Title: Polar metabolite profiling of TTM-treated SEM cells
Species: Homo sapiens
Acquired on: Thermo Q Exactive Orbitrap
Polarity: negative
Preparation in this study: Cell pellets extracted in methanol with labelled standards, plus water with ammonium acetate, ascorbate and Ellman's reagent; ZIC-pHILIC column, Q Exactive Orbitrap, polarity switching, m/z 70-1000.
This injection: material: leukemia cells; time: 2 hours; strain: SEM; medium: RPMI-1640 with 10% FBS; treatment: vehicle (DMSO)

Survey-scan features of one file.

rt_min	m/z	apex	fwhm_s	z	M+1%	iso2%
17.75	335.016	1.2e6	5	-	-	-
17.75	217.035	1.0e6	5	-	-	-
17.75	210.972	8.7e5	5	-	-	-
17.75	288.949	8.6e5	5	-	-	-
17.75	293.051	4.4e5	5	-	-	-
17.75	321.000	4.4e5	5	-	-	-
17.75	268.993	4.0e5	19	1	14	-
17.75	152.988	3.9e5	5	-	-	-
17.75	157.014	3.0e5	6	-	-	-
17.75	416.946	2.8e5	5	-	-	-
17.75	276.987	2.8e5	5	-	-	-
17.75	138.985	2.6e5	6	-	-	-
17.75	209.975	2.4e5	7	-	-	-
17.75	287.953	2.4e5	5	-	-	-
17.75	270.938	2.2e5	5	-	-	-
17.75	247.045	2.2e5	5	-	-	-
17.75	175.024	2.1e5	5	-	-	-
17.75	165.996	2.0e5	7	-	-	-
17.75	120.999	2.0e5	4	-	-	-
17.87	281.150	2.7e5	291	-	-	-
17.89	116.928	1.5e6	25	-	-	-
17.95	188.020	2.9e5	105	-	-	-
17.97	106.041	4.7e5	7	-	-	-
18.03	94.983	2.2e5	11	-	-	-
18.05	94.993	2.7e5	156	-	-	-
18.07	154.942	2.0e5	35	-	-	-
18.09	204.913	2.4e5	59	-	-	-
18.11	169.098	2.0e5	392	-	-	-
18.15	106.041	2.7e5	8	-	-	-
18.17	310.877	2.2e5	19	-	-	-
18.19	416.841	2.1e5	11	-	-	-
18.19	350.870	2.1e5	12	-	-	-
18.21	146.966	4.7e5	12	-	-	-
18.27	384.875	1.9e5	8	-	-	-
18.29	106.041	3.2e5	5	-	-	-
18.29	169.007	2.3e5	404	-	-	-
18.40	335.016	1.2e6	5	-	-	-
18.40	386.972	3.7e5	6	-	-	-
18.40	416.946	2.7e5	3	-	-	-
18.40	157.011	2.4e5	7	-	-	-
18.40	944.024	2.4e5	16	-	-	-
18.40	219.968	2.0e5	7	-	-	-
18.48	408.883	4.8e5	15	-	-	-
18.48	860.049	4.3e5	14	-	-	-
18.48	225.968	3.0e5	21	-	-	-
18.48	898.207	2.5e5	23	-	-	-
18.48	138.015	2.2e5	32	-	-	-
18.50	228.942	8.6e5	24	-	-	-
18.50	305.919	4.5e5	20	-	-	-
18.50	188.930	3.8e5	16	-	-	-
18.50	411.883	3.0e5	18	-	-	-
18.50	99.008	2.8e5	23	-	-	-
18.50	315.401	2.5e5	22	2	63	-
18.50	231.942	2.1e5	8	-	-	-
18.52	314.899	2.7e6	18	1	6	-
18.52	368.383	2.0e6	16	-	-	-
18.52	399.883	1.2e6	20	-	-	-
18.52	228.922	1.1e6	25	-	-	-
18.52	482.870	1.1e6	20	-	-	-
18.52	246.942	1.0e6	23	-	-	-
18.52	864.720	6.6e5	18	-	-	-
18.52	375.922	5.9e5	22	-	-	-
18.52	686.278	5.9e5	11	2	77	-
18.52	185.976	5.3e5	21	-	-	-
18.52	574.819	5.1e5	16	-	-	-
18.52	646.788	4.8e5	5	-	-	-
18.52	970.683	4.3e5	20	-	-	-
18.52	760.755	3.5e5	17	-	-	-
18.52	692.784	3.1e5	17	-	-	-
18.52	91.639	3.1e5	20	-	-	-
18.52	108.006	2.9e5	10	-	-	-
18.54	632.793	3.3e6	15	1	10	-
18.54	310.934	2.9e6	22	-	-	-
18.54	685.777	2.2e6	17	1	20	-
18.54	401.369	2.2e6	17	-	-	-
18.54	416.899	2.0e6	21	-	-	-
18.54	738.758	1.9e6	20	1	17	-
18.54	453.849	1.7e6	15	-	-	-
18.54	449.860	1.6e6	21	-	-	-
18.54	579.810	1.5e6	18	-	-	-
18.54	908.709	1.3e6	18	-	-	-
18.54	489.852	1.2e6	21	-	-	-
18.54	106.041	1.1e6	10	-	-	-
18.54	877.710	1.0e6	20	-	-	-
18.54	109.040	1.0e6	6	-	-	-
18.54	897.706	8.9e5	18	-	-	-
18.54	522.862	6.7e5	17	-	-	-
18.54	295.405	6.6e5	21	-	-	-
18.54	465.855	6.4e5	17	-	-	-
18.54	244.962	6.3e5	18	-	-	-
18.54	508.848	5.6e5	18	-	-	-
18.54	147.962	5.2e5	21	-	-	-
18.54	156.955	4.9e5	22	-	-	-
18.54	666.280	4.7e5	18	2	106	-
18.54	633.295	4.5e5	23	2	73	-
18.54	719.263	4.4e5	14	2	138	-
18.54	983.672	4.4e5	16	-	-	-
18.54	895.369	4.0e5	29	-	-	-
18.54	91.030	3.8e5	11	-	-	-
18.54	481.886	3.8e5	20	-	-	-
18.54	595.817	3.6e5	21	-	-	-
18.54	222.926	2.3e5	24	-	-	-
18.54	266.928	1.9e5	38	-	-	-
18.56	665.779	3.3e6	20	1	15	-
18.56	652.789	3.1e6	20	-	-	-
18.56	364.990	2.2e6	5	-	-	-
18.56	484.849	1.9e6	22	-	-	-
18.56	771.746	1.7e6	20	1	19	-
18.56	165.040	1.5e6	7	-	-	-
18.56	844.725	1.1e6	20	-	-	-
18.56	84.990	1.0e6	31	-	-	-
18.56	167.004	9.9e5	6	-	-	-
18.56	802.742	8.3e5	20	-	-	-
18.56	123.999	5.3e5	10	-	-	-
18.56	100.001	4.5e5	17	-	-	-
18.56	754.084	3.6e5	29	-	-	-
18.56	286.925	3.5e5	18	-	-	-
18.56	155.000	3.1e5	11	-	-	-
18.56	165.973	3.1e5	21	-	-	-
18.56	683.441	2.9e5	23	-	-	-
18.56	318.951	2.8e5	23	-	-	-
18.56	180.926	2.8e5	20	-	-	-
18.56	166.950	2.4e5	21	-	-	-
18.56	103.027	2.2e5	15	-	-	-
18.56	246.897	2.2e5	18	-	-	-
18.56	232.965	2.0e5	25	-	-	-
18.56	82.973	2.0e5	24	-	-	-
18.58	203.986	2.8e6	26	-	-	-
18.58	237.932	2.8e6	25	-	-	-
18.58	309.950	2.6e6	24	-	-	-
18.58	187.955	2.0e6	22	-	-	-
18.58	150.962	1.9e6	24	-	-	-
18.58	164.964	1.8e6	24	-	-	-
18.58	293.919	1.7e6	24	-	-	-
18.58	758.756	1.7e6	17	-	-	-
18.58	791.741	1.5e6	15	1	19	-
18.58	526.827	9.8e5	20	-	-	-
18.58	383.888	9.5e5	21	-	-	-
18.58	654.788	8.9e5	7	-	-	-
18.58	168.973	7.4e5	26	-	-	-
18.58	82.975	5.9e5	21	-	-	-
18.58	378.886	4.6e5	17	-	-	-
18.58	356.903	4.3e5	18	-	-	-
18.58	213.970	3.9e5	22	-	-	-
18.58	866.720	3.2e5	9	-	-	-
18.58	699.774	3.2e5	9	-	-	-
18.58	98.022	2.7e5	24	-	-	-
18.58	73.029	1.9e5	6	-	-	-
18.59	362.890	3.1e6	23	-	-	-
18.59	402.883	2.4e6	22	-	-	-
18.59	376.906	2.3e6	22	-	-	-
18.59	348.387	1.9e6	17	-	-	-
18.59	164.978	1.2e6	25	-	-	-
18.59	134.973	9.3e5	26	-	-	-
18.59	950.689	5.9e5	24	-	-	-
18.59	182.004	5.9e5	26	-	-	-
18.59	613.299	5.7e5	14	-	-	-
18.59	560.316	5.5e5	15	2	67	-
18.59	789.405	5.2e5	26	-	-	-
18.59	508.833	4.8e5	20	-	-	-
18.59	124.983	3.9e5	26	-	-	-
18.59	772.247	3.6e5	20	2	89	-
18.59	228.946	3.5e5	20	-	-	-
18.59	226.017	3.1e5	23	-	-	-
18.59	873.380	3.0e5	27	-	-	-
18.59	580.812	2.4e5	15	-	-	-
18.59	91.637	2.4e5	23	-	-	-
18.59	628.828	2.3e5	15	-	-	-
18.59	196.955	2.3e5	13	-	-	-
18.59	878.209	2.2e5	14	-	-	-
18.59	824.686	2.2e5	15	-	-	-
18.59	363.885	2.0e5	14	-	-	-
18.61	124.001	1.8e6	30	-	-	-
18.61	230.947	9.4e5	24	-	-	-
18.61	931.694	7.5e5	18	1	44	-
18.61	286.918	5.4e5	6	-	-	-
18.61	767.415	4.7e5	10	-	-	-
18.61	180.960	4.6e5	17	-	-	-
18.61	653.794	4.5e5	16	-	-	-
18.61	792.243	4.1e5	15	2	72	-
18.61	388.887	3.7e5	16	-	-	-
18.61	191.950	2.9e5	20	-	-	-
18.61	673.796	2.9e5	5	-	-	-
18.61	707.770	2.6e5	15	-	-	-
18.61	286.890	2.3e5	24	-	-	-
18.61	345.912	1.9e5	21	-	-	-
18.63	163.994	7.4e5	28	-	-	-
18.63	199.955	5.7e5	28	-	-	-
18.63	138.999	4.9e5	11	-	-	-
18.63	344.899	2.6e5	22	-	-	-
18.63	661.790	2.5e5	14	-	-	-
18.63	311.938	2.3e5	13	-	-	-
18.65	131.968	3.1e5	20	-	-	-
18.65	878.712	2.5e5	13	-	-	-
18.65	377.910	2.0e5	11	-	-	-
18.65	551.323	2.0e5	9	-	-	-
18.67	163.963	2.0e6	28	-	-	-
18.67	211.952	1.7e6	22	-	-	-
18.67	468.854	1.6e6	22	-	-	-
18.67	359.891	1.5e6	21	-	-	-
18.67	253.926	1.3e6	22	-	-	-
18.67	232.924	7.9e5	26	-	-	-
18.67	555.825	6.9e5	18	-	-	-
18.67	334.917	4.5e5	10	-	-	-
18.67	825.227	3.8e5	20	-	-	-
18.67	588.834	3.8e5	21	-	-	-
18.67	228.916	3.7e5	13	-	-	-
18.67	505.847	3.0e5	16	-	-	-
18.67	720.768	2.9e5	17	-	-	-
18.67	590.814	2.6e5	18	-	-	-
18.67	710.272	2.5e5	23	-	-	-
18.67	242.944	2.4e5	15	-	-	-
18.67	690.276	2.1e5	8	-	-	-
18.69	227.947	1.2e6	22	-	-	-
18.69	480.852	1.1e6	21	-	-	-
18.69	162.953	9.3e5	12	-	-	-
18.69	182.988	7.0e5	29	-	-	-
18.69	243.978	6.6e5	23	-	-	-
18.69	99.006	6.0e5	16	-	-	-
18.69	739.259	4.5e5	17	-	-	-
18.69	759.762	3.0e5	10	-	-	-
18.69	845.226	2.6e5	22	2	92	-
18.69	743.258	1.9e5	16	-	-	-
18.71	838.059	5.2e5	9	-	-	-
18.71	944.022	2.0e5	13	-	-	-
18.75	860.384	2.2e5	7	-	-	-
18.77	767.415	3.1e5	7	-	-	-
18.77	100.982	2.1e5	5	-	-	-
18.79	732.092	2.7e5	13	-	-	-
18.86	106.041	1.1e6	9	-	-	-
18.86	83.025	8.6e5	7	-	-	-
18.86	125.035	2.2e5	15	-	-	-
18.88	779.732	2.4e5	10	-	-	-
18.90	355.872	8.2e5	10	-	-	-
18.90	746.745	3.3e5	6	-	-	-
18.90	693.764	2.5e5	9	-	-	-
18.90	946.667	2.4e5	10	-	-	-
18.92	116.959	2.4e6	5	-	-	-
18.92	138.941	2.0e6	6	-	-	-
18.92	408.854	8.4e5	13	1	12	-
18.92	109.040	7.1e5	5	-	-	-
18.92	562.799	5.4e5	14	-	-	-
18.92	734.736	4.3e5	9	-	-	-
18.92	673.767	3.8e5	8	-	-	-
18.92	91.030	3.2e5	13	-	-	-
18.92	640.780	3.2e5	9	-	-	-
18.92	122.036	3.0e5	14	-	-	-
18.92	620.784	3.0e5	9	-	-	-
18.92	136.051	3.0e5	15	-	-	-
18.92	98.024	2.9e5	20	-	-	-
18.92	134.036	2.9e5	13	-	-	-
18.92	726.749	2.7e5	9	-	-	-
18.92	359.870	2.6e5	19	-	-	-
18.92	148.051	2.6e5	19	-	-	-
18.92	567.801	2.2e5	13	-	-	-
18.92	701.750	2.2e5	7	-	-	-
18.92	107.036	2.1e5	12	-	-	-
18.92	668.763	2.0e5	13	-	-	-
18.92	107.025	1.9e5	13	-	-	-
18.94	628.771	7.2e5	12	1	12	-
18.94	375.868	6.6e5	12	-	-	-
18.94	840.703	5.0e5	9	-	-	-
18.94	681.755	2.2e5	6	-	-	-
18.94	132.056	2.1e5	19	-	-	-
18.96	456.834	1.6e6	14	-	-	-
18.96	522.805	9.7e5	15	-	-	-
18.96	312.893	2.4e5	22	-	-	-
18.96	648.767	2.3e5	9	-	-	-
18.96	378.865	2.1e5	19	-	-	-
18.98	284.898	6.2e5	20	-	-	-
18.98	311.880	2.2e5	18	-	-	-
18.98	962.640	2.2e5	8	-	-	-
18.98	689.742	2.1e5	7	-	-	-
19.00	750.712	3.7e5	7	-	-	-
19.00	856.677	2.9e5	8	-	-	-
19.02	644.745	4.4e5	13	-	-	-
19.02	872.650	2.5e5	11	-	-	-
19.02	636.758	2.5e5	9	-	-	-
19.02	383.856	2.0e5	14	-	-	-
19.04	335.016	1.7e6	5	-	-	-
19.04	424.828	4.2e5	15	-	-	-
19.04	272.900	4.1e5	21	-	-	-
19.04	578.772	3.6e5	16	-	-	-
19.04	363.859	2.7e5	14	-	-	-
19.06	366.844	2.9e6	19	-	-	-
19.06	432.815	2.2e6	21	-	-	-
19.06	472.808	1.0e6	21	-	-	-
19.06	538.779	6.2e5	18	-	-	-
19.06	312.874	5.3e5	22	-	-	-
19.06	288.895	4.6e5	21	-	-	-
19.06	206.928	4.4e5	22	-	-	-
19.06	220.944	3.5e5	21	-	-	-
19.06	352.867	3.1e5	16	-	-	-
19.06	285.932	2.7e5	21	-	-	-
19.06	434.813	2.6e5	23	-	-	-
19.06	222.923	2.1e5	18	-	-	-
19.08	156.952	6.5e5	25	-	-	-
19.08	161.957	5.4e5	22	-	-	-
19.08	554.754	4.7e5	27	-	-	-
19.08	368.841	4.0e5	21	-	-	-
19.08	594.746	2.5e5	28	-	-	-
19.08	371.846	1.9e5	13	-	-	-
19.10	766.685	2.3e5	16	1	24	-
19.10	888.624	2.1e5	8	-	-	-
19.12	335.016	7.5e5	8	-	-	-
19.12	660.719	2.9e5	33	1	26	-
19.13	342.825	1.8e6	18	-	-	-
19.13	72.970	1.6e6	25	-	-	-
19.13	382.818	1.3e6	21	-	-	-
19.13	448.789	1.1e6	24	1	7	20
19.13	200.941	1.1e6	25	-	-	-
19.13	194.908	9.2e5	19	-	-	-
19.13	180.932	6.6e5	22	-	-	-
19.13	328.849	6.3e5	18	-	-	-
19.13	488.781	6.1e5	26	-	-	-
19.13	187.934	4.5e5	19	-	-	-
19.13	293.898	3.8e5	22	-	-	-
19.13	304.869	3.6e5	19	-	-	-
19.13	253.905	3.5e5	21	-	-	-
19.13	504.755	3.2e5	24	-	-	-
19.13	141.973	3.1e5	28	-	-	-
19.13	309.872	2.4e5	16	-	-	-
19.13	676.695	2.3e5	25	-	-	-
19.13	269.879	2.1e5	18	-	-	-
19.13	288.874	2.0e5	19	-	-	-
19.13	302.890	1.9e5	21	-	-	-
19.15	198.905	1.0e6	21	-	-	-
19.15	154.915	5.2e5	20	-	-	-
19.15	184.929	4.3e5	21	-	-	-
19.15	398.791	3.9e5	18	-	-	-
19.15	344.823	3.9e5	19	-	-	-
19.15	278.851	3.0e5	19	-	-	-
19.15	162.947	3.0e5	27	-	-	-
19.15	238.859	2.9e5	16	-	-	-
19.15	166.936	2.9e5	21	-	-	-
19.15	384.815	2.6e5	19	-	-	-
19.17	276.853	1.5e6	18	-	-	-
19.19	358.799	3.2e5	18	-	-	-
19.21	95.986	3.3e6	26	-	-	-
19.21	80.012	2.3e6	17	-	-	-
19.21	144.975	2.3e6	20	-	-	-
19.21	236.861	1.3e6	19	-	-	-
19.21	464.763	4.7e5	22	-	-	-
19.21	440.802	2.0e5	25	-	-	-
19.23	119.001	3.6e5	24	-	-	-
19.23	570.728	2.8e5	26	-	-	-
19.23	97.984	2.4e5	28	-	-	-
19.23	782.659	2.0e5	30	-	-	-
19.25	132.057	2.2e5	7	-	-	-
19.27	106.041	8.2e5	7	-	-	-
19.27	109.040	5.4e5	5	-	-	-
19.27	83.025	4.4e5	5	-	-	-
19.27	148.051	2.4e5	5	-	-	-
19.27	136.051	2.0e5	9	-	-	-
